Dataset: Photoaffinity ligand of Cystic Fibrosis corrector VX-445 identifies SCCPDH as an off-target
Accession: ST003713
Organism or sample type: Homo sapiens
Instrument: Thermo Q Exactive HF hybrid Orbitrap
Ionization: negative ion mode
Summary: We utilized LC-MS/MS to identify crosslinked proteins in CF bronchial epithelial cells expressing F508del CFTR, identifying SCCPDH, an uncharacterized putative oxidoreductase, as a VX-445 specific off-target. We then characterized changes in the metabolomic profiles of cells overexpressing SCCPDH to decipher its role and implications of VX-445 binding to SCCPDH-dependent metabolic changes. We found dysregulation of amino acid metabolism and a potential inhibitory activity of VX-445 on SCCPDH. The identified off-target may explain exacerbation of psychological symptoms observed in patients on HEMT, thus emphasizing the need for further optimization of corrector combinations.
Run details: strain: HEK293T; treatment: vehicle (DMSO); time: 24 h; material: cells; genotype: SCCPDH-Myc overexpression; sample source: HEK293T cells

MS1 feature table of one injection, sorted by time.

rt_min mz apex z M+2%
2.61 281.005 3.4e4 - -
2.61 321.018 3.1e4 - -
2.61 223.020 3.0e4 - -
2.61 356.999 4.7e4 - -
2.62 168.066 1.7e5 - -
2.62 308.998 5.6e4 - -
2.62 351.008 5.4e4 - -
2.62 505.011 5.3e4 - -
2.62 194.988 3.8e4 - -
2.62 283.001 3.4e4 - -
2.62 117.018 3.3e4 - -
2.62 132.990 2.5e4 - -
2.62 256.985 2.2e4 - -
2.62 888.570 4.5e4 - -
2.62 134.864 2.6e4 - -
2.62 445.031 2.6e4 - -
2.62 185.962 2.5e4 - -
2.62 303.007 4.6e4 - -
2.62 453.018 3.2e4 - -
2.62 288.992 3.0e4 - -
2.62 232.932 2.4e4 - -
2.63 189.040 5.5e4 - -
2.63 333.018 4.5e4 - -
2.63 499.020 3.0e4 - -
2.63 192.001 2.7e4 - -
2.63 597.019 2.5e4 - -
2.63 501.000 2.5e4 - -
2.63 384.994 2.5e4 - -
2.63 164.996 2.4e4 - -
2.63 253.010 2.4e4 - -
2.63 188.049 2.3e4 - -
2.63 535.022 2.3e4 - -
2.63 365.024 3.6e4 - -
2.63 196.072 3.6e4 - -
2.63 335.014 2.9e4 - -
2.64 220.766 5.0e4 - -
2.64 497.025 3.9e4 - -
2.64 385.011 3.9e4 - -
2.64 214.993 3.2e4 - -
2.64 240.990 2.9e4 - -
2.64 503.016 2.6e4 - -
2.64 218.988 4.3e4 - -
2.64 431.016 3.9e4 - -
2.64 348.993 3.3e4 - -
2.64 244.985 2.9e4 - -
2.64 298.996 2.8e4 - -
2.64 250.739 2.7e4 - -
2.65 80.917 1.1e5 - -
2.65 94.995 5.4e4 - -
2.65 116.995 3.8e4 - -
2.65 187.048 1.1e5 - -
2.65 451.039 3.9e4 - -
2.65 565.012 3.2e4 - -
2.65 224.995 2.5e4 - -
2.65 265.011 2.3e4 - -
2.65 161.045 2.4e5 - -
2.65 224.763 6.9e4 - -
2.65 519.027 4.1e4 - -
2.65 200.998 4.0e4 - -
2.65 238.995 2.9e4 - -
2.65 471.009 2.9e4 - -
2.65 353.024 2.7e4 - -
2.65 223.008 2.6e4 - -
2.65 229.009 2.4e4 - -
2.65 236.999 2.3e4 - -
2.66 85.029 1.2e5 - -
2.66 527.035 2.8e4 - -
2.66 230.988 2.3e4 - -
2.66 222.765 9.1e4 - -
2.66 78.919 8.2e4 - -
2.66 421.012 2.8e4 - -
2.66 527.015 2.5e4 - -
2.66 208.984 2.5e4 - -
2.66 272.997 2.5e4 - -
2.67 541.031 3.0e4 - -
2.67 413.005 2.8e4 - -
2.67 625.051 2.2e4 - -
2.67 111.008 9.7e4 - -
2.67 319.002 6.0e4 - -
2.67 191.013 3.0e4 - -
2.67 501.036 2.9e4 - -
2.67 413.025 2.6e4 - -
2.68 479.034 3.7e4 - -
2.68 463.022 3.7e4 - -
2.68 381.019 3.2e4 - -
2.68 268.986 2.6e4 - -
2.68 347.013 2.5e4 - -
2.68 533.006 2.8e4 - -
2.68 274.996 2.7e4 - -
2.68 128.996 2.6e4 - -
2.68 483.045 2.3e4 - -
2.69 180.989 4.1e4 - -
2.69 403.001 2.9e4 - -
2.69 197.003 2.3e4 - -
2.69 861.552 1.2e5 1 -
2.69 501.019 2.6e4 - -
2.69 255.006 2.6e4 - -
2.69 519.010 2.2e4 - -
2.69 583.040 2.4e4 - -
2.69 367.020 2.4e4 - -
2.69 397.011 2.3e4 - -
2.70 212.997 3.0e4 - -
2.70 313.012 2.3e4 - -
2.70 161.045 2.3e5 - -
2.70 561.037 2.6e4 - -
2.70 529.013 2.4e4 - -
2.70 174.998 2.4e4 - -
2.71 218.988 4.1e4 - -
2.71 889.582 4.1e4 1 -
2.71 465.018 3.8e4 - -
2.71 307.002 3.5e4 - -
2.71 204.989 3.4e4 - -
2.71 418.996 3.4e4 - -
2.71 205.009 3.0e4 - -
2.71 547.021 3.0e4 - -
2.71 369.035 3.0e4 - -
2.71 595.023 2.9e4 - -
2.71 406.996 2.4e4 - -
2.71 429.000 2.3e4 - -
2.71 367.003 3.9e4 - -
2.71 463.003 2.8e4 - -
2.71 221.004 2.6e4 - -
2.71 185.003 2.4e4 - -
2.72 244.985 2.6e4 - -
2.72 629.025 2.4e4 - -
2.72 399.010 3.8e4 - -
2.72 289.012 3.8e4 - -
2.72 353.004 3.5e4 - -
2.72 833.520 3.4e4 - -
2.72 316.986 2.5e4 - -
2.72 262.995 2.4e4 - -
2.72 569.024 2.4e4 - -
2.72 90.030 2.9e4 - -
2.72 215.023 2.8e4 - -
2.72 403.021 2.6e4 - -
2.72 439.003 2.5e4 - -
2.73 437.023 5.1e4 - -
2.73 206.789 4.1e4 - -
2.73 481.013 3.5e4 - -
2.73 401.005 4.6e4 - -
2.73 397.030 2.5e4 - -
2.73 220.984 2.4e4 - -
2.73 577.032 2.3e4 - -
2.73 208.072 2.2e4 - -
2.74 214.993 2.9e4 - -
2.74 245.002 2.3e4 - -
2.74 91.029 1.4e5 - -
2.74 180.812 2.7e4 - -
2.74 208.786 2.4e4 - -
2.75 449.024 2.9e4 - -
2.75 326.989 2.8e4 - -
2.75 363.009 2.4e4 - -
2.75 466.997 2.3e4 - -
2.76 100.933 4.6e4 - -
2.76 461.006 2.4e4 - -
2.76 445.012 2.4e4 - -
2.76 176.817 6.4e4 - -
2.76 212.998 2.2e4 - -
2.76 315.007 2.6e4 - -
2.77 88.040 2.3e5 - -
2.77 386.990 3.4e4 - -
2.77 513.019 3.0e4 - -
2.77 863.568 1.4e5 1 18
2.77 835.537 1.2e5 1 -
2.77 178.815 7.2e4 - -
2.77 317.007 3.8e4 - -
2.77 204.791 3.4e4 - -
2.77 517.012 2.4e4 - -
2.78 339.008 4.8e4 - -
2.78 427.004 2.4e4 - -
2.78 223.000 3.9e4 - -
2.78 264.991 2.4e4 - -
2.79 419.032 3.1e4 - -
2.80 370.995 2.7e4 - -
2.80 807.505 2.5e4 - -
2.80 136.862 2.8e4 - -
2.81 242.065 4.2e4 - -
2.81 563.016 2.6e4 - -
2.81 216.993 2.4e4 - -
2.81 430.996 2.4e4 - -
2.81 232.932 2.3e4 - -
2.81 495.029 3.3e4 - -
2.81 267.010 2.8e4 - -
2.81 235.003 2.4e4 - -
2.81 348.993 2.3e4 - -
2.81 252.994 2.3e4 - -
2.82 134.046 1.0e5 - -
2.82 128.996 3.0e4 - -
2.82 191.073 2.3e4 - -
2.82 479.015 2.2e4 - -
2.82 188.061 1.4e5 - -
2.83 187.941 4.7e4 - -
2.83 140.986 4.6e4 - -
2.84 94.995 5.0e4 - -
2.84 299.016 2.5e4 - -
2.85 136.862 4.4e4 - -
2.86 162.838 1.8e5 - -
2.86 132.867 1.6e5 - -
2.86 384.994 2.4e4 - -
2.87 190.060 3.9e4 - -
